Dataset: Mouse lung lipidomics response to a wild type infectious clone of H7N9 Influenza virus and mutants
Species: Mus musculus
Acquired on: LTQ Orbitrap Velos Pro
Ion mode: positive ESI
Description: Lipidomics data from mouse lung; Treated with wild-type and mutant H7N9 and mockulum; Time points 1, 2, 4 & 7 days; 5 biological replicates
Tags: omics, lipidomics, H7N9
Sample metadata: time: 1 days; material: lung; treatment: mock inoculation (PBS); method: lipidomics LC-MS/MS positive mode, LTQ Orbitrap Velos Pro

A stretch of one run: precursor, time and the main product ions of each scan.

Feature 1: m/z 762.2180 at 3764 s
183.981 100
507.064 28
505.098 24
282.972 23
506.098 17
280.985 16
431.063 14
282.000 12
433.147 8
283.952 8
431.993 7
184.921 7
663.536 7
504.124 6

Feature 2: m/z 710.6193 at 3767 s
665.518 100
664.587 11
623.554 10
647.496 7
692.782 7
311.270 7
429.363 7
693.683 7
605.671 5

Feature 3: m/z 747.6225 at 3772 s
606.617 100
184.017 86
185.121 12
729.744 10
605.682 8
704.591 6
649.566 5

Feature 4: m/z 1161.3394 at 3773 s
1113.316 100
1127.268 50
1112.596 46
429.069 37
355.036 36
431.179 20
356.025 20
430.078 19
504.159 13
340.999 13
503.146 13
281.028 12
505.195 12
357.040 9

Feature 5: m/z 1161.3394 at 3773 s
1112.157 100
429.107 39
430.060 34
1126.368 33
355.049 33
356.042 17
503.140 16
504.109 12
340.996 11
281.011 11
1110.461 7
445.090 5
1096.240 5
1125.562 5

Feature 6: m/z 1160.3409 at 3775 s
1111.305 100
429.124 69
355.037 47
1125.374 35
503.092 27
341.017 19
281.019 18
1110.268 13
371.152 12
445.136 10
577.107 7
267.060 6
325.168 5

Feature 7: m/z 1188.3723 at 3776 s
429.041 100
355.043 50
430.094 46
1112.458 43
356.147 41
503.123 32
1126.469 27
280.956 26
340.946 25
504.138 23
1111.806 22
445.231 15
371.052 13
266.995 11

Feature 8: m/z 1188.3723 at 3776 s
429.088 100
355.095 84
503.094 38
1111.373 30
281.044 22
341.091 17
1125.417 15
371.131 12
445.149 12
1110.711 9
324.992 9
267.088 7
577.277 5
1109.524 4

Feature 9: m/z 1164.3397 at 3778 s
1115.414 100
1129.216 52
1114.625 46
431.147 35
429.177 29
430.242 26
357.067 25
283.078 17
356.065 17
432.135 16
506.121 15
358.064 14
355.150 13
505.106 13

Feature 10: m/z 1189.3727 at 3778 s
355.025 100
429.069 88
1114.353 87
431.074 68
430.109 68
356.077 64
1128.396 48
1113.674 44
340.987 38
505.142 36
357.071 30
280.968 28
342.017 28
432.130 23

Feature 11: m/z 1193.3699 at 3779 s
1116.413 100
429.131 89
355.114 65
282.001 55
357.147 49
1115.687 49
430.207 39
1130.333 36
506.209 35
431.086 35
504.172 34
507.173 31
281.040 31
356.185 30

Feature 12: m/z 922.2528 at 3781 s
237.020 100
311.089 16
429.111 14
371.070 11
355.043 10
445.107 8
206.962 7
607.246 7
281.040 7
533.288 6
459.168 6
341.079 5
385.168 5
519.145 5
